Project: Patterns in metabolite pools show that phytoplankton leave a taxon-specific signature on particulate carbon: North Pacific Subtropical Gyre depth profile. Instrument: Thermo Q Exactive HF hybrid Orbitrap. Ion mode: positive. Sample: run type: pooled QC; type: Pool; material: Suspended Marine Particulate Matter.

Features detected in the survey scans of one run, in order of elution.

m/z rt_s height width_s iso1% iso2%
113.071 188 3.0e5 187 - -
96.081 188 1.1e5 151 - -
118.050 188 9.7e4 141 - -
188.103 188 7.3e4 115 - -
102.067 188 5.0e4 168 - -
161.092 188 4.5e4 122 - -
111.081 188 3.2e4 5 - -
115.123 188 2.8e4 126 - -
227.114 188 2.2e4 38 - -
171.102 188 2.3e4 14 - -
253.216 188 2.1e4 7 - -
100.059 189 2.8e4 125 - -
118.098 189 2.4e4 76 - -
237.222 189 2.3e4 36 - -
373.098 189 2.0e4 34 - -
519.140 190 2.0e4 13 - -
439.102 190 5.6e4 4 - -
259.148 190 3.0e4 104 - -
104.035 190 4.9e4 132 - -
202.083 190 2.5e4 100 - -
221.170 191 3.0e4 6 - -
133.061 191 1.2e5 165 - -
166.098 191 6.4e4 161 - -
189.135 192 2.0e4 17 - -
133.101 192 2.1e4 20 - -
100.087 192 2.8e5 149 - -
116.082 192 1.5e5 147 - -
177.087 192 3.7e4 104 - -
144.113 193 1.8e5 178 - -
144.077 193 8.9e4 172 - -
175.072 193 5.0e4 121 - -
161.056 193 4.2e4 149 - -
101.097 193 2.5e4 104 - -
175.108 193 2.1e4 13 - -
375.214 194 2.6e4 4 - -
243.207 194 6.9e4 4 - -
184.108 194 5.5e4 146 - -
141.077 194 2.9e4 157 - -
156.150 194 2.0e4 10 - -
185.140 194 5.6e4 153 - -
334.140 194 5.2e4 6 - -
214.064 194 4.5e4 24 - -
289.128 194 3.3e4 8 - -
171.102 194 2.0e4 5 - -
110.522 195 3.2e4 6 - -
121.076 195 2.0e4 20 - -
170.093 195 1.7e5 156 - -
125.108 195 3.4e4 160 - -
129.122 195 2.9e4 155 - -
149.056 195 2.7e4 109 - -
172.108 196 1.7e5 143 - -
168.077 196 5.4e4 172 - -
208.156 196 2.4e4 47 - -
196.108 196 2.0e4 14 - -
130.134 196 8.5e4 178 - -
170.129 196 4.4e4 49 - -
185.104 196 3.5e4 155 - -
393.153 196 2.9e4 4 - -
99.075 196 3.3e4 169 - -
136.062 197 1.8e5 16 - -
123.044 197 3.9e4 27 - -
302.208 197 2.7e4 5 - -
171.101 197 2.1e4 5 - -
102.075 197 5.9e4 151 - -
171.124 197 3.3e4 161 - -
111.081 197 2.8e4 3 - -
110.522 197 3.2e4 4 - -
153.077 198 4.1e4 172 - -
436.343 198 1.9e4 21 - -
154.098 199 9.6e4 166 - -
183.124 199 9.2e4 167 - -
211.119 199 4.5e4 147 - -
187.119 199 2.7e4 110 - -
198.124 199 2.6e4 112 - -
179.129 199 2.0e4 23 - -
193.145 200 2.3e4 13 - -
130.098 200 1.2e5 180 - -
98.097 200 3.6e4 186 - -
164.082 200 2.8e4 99 - -
134.064 200 2.1e4 13 - -
99.092 201 2.0e5 175 - -
95.061 201 1.0e5 162 - -
152.082 201 5.1e4 172 - -
224.151 201 2.2e4 27 - -
109.077 201 3.6e5 178 - -
139.098 201 1.9e5 194 - -
156.077 201 1.2e5 173 - -
125.091 201 4.8e4 175 - -
139.087 201 3.6e4 163 - -
148.087 201 3.9e4 182 - -
141.114 202 4.8e4 173 - -
376.197 202 2.2e4 2 - -
171.101 202 2.2e4 5 - -
156.113 203 6.0e4 149 - -
313.128 203 3.6e4 6 - -
191.129 203 2.5e4 14 - -
358.209 203 3.3e4 4 - -
223.989 204 3.1e5 1 - -
117.960 204 2.8e5 3 - -
155.991 204 2.5e5 5 - -
138.995 204 2.4e5 4 - -
109.522 204 2.1e5 1 - -
110.521 204 2.1e5 1 - -
181.988 204 1.8e5 2 - -
110.519 204 1.7e5 2 - -
262.050 204 1.6e5 1 - -
97.515 204 1.6e5 4 - -
200.973 204 1.5e5 2 - -
195.994 204 1.2e5 3 - -
140.962 204 1.1e5 2 - -
167.549 204 9.8e4 1 - -
141.007 204 8.2e4 2 - -
178.991 204 6.7e4 4 - -
98.014 204 5.6e4 10 - -
141.051 204 3.0e5 1 - -
164.067 204 2.5e5 1 - -
150.103 204 1.7e5 171 - -
116.972 204 1.3e5 4 - -
100.025 204 1.2e5 1 - -
165.983 204 1.1e5 7 - -
168.565 204 1.0e5 1 - -
140.951 204 1.0e5 5 - -
136.087 204 8.6e4 118 - -
234.947 204 8.5e4 2 - -
169.109 204 6.5e4 16 - -
133.975 204 6.0e4 5 - -
172.978 204 3.0e4 10 - -
149.082 204 2.3e4 24 - -
167.999 204 2.0e5 7 - -
185.965 204 1.4e5 7 - -
203.931 204 1.0e5 5 - -
126.055 204 8.9e4 2 - -
224.012 204 6.5e4 5 - -
221.942 204 5.9e4 5 - -
205.928 204 5.9e4 5 - -
246.955 204 5.0e4 9 - -
125.082 204 4.9e4 2 - -
231.970 204 4.8e4 4 - -
187.962 204 4.2e4 7 - -
157.974 204 4.1e4 5 - -
162.949 204 3.9e4 5 - -
182.093 204 3.9e4 118 - -
136.076 204 2.9e4 9 - -
222.672 204 2.9e4 30 - -
269.248 204 2.4e4 25 - -
149.941 205 2.9e5 4 - -
213.983 205 1.8e5 4 - -
144.982 205 1.3e5 3 - -
170.985 205 1.3e5 5 - -
144.938 205 7.8e4 7 - -
170.961 205 6.7e4 5 - -
196.550 205 5.3e4 7 - -
97.969 205 5.3e4 3 - -
146.980 205 3.9e4 2 - -
142.967 205 3.3e4 8 - -
173.957 205 3.1e4 4 - -
146.935 205 2.9e4 4 - -
131.930 205 2.4e5 4 - -
114.965 205 2.1e5 5 - -
90.948 205 1.4e5 4 - -
216.095 205 9.7e4 23 - -
146.961 205 4.9e4 11 - -
125.964 205 3.0e4 10 - -
270.984 205 2.2e4 3 - -
114.967 205 1.8e5 4 - -
148.977 205 1.2e5 176 - -
129.979 205 9.3e4 5 - -
151.938 205 8.9e4 3 - -
133.927 205 6.3e4 4 - -
153.128 205 2.7e4 39 - -
156.991 206 3.3e5 7 - -
128.951 206 2.5e5 12 - -
184.540 206 1.7e5 4 - -
112.967 206 1.7e5 11 - -
294.000 206 1.5e5 7 - -
196.017 206 1.4e5 7 - -
137.988 206 1.3e5 5 - -
130.967 206 1.2e5 186 - -
252.973 206 8.7e4 6 - -
244.957 206 7.1e4 5 - -
114.972 206 5.4e4 5 - -
215.980 206 5.3e4 4 - -
226.975 206 5.1e4 9 - -
132.975 206 4.1e4 5 - -
96.961 206 3.3e4 5 - -
308.858 206 3.2e4 3 - -
189.959 206 2.9e4 9 - -
213.284 206 2.9e4 4 - -
214.900 206 2.8e4 4 - -
181.015 206 2.6e4 3 - -
129.959 206 2.3e4 3 - -
149.056 206 2.0e4 8 - -
98.048 206 2.0e4 1 - -
163.098 206 6.3e4 180 - -
225.991 206 4.3e4 5 - -
223.938 206 3.8e4 5 - -
167.028 206 1.2e5 4 - -
154.134 206 5.6e4 155 - -
167.093 206 3.7e4 119 - -
119.061 206 3.0e4 5 - -
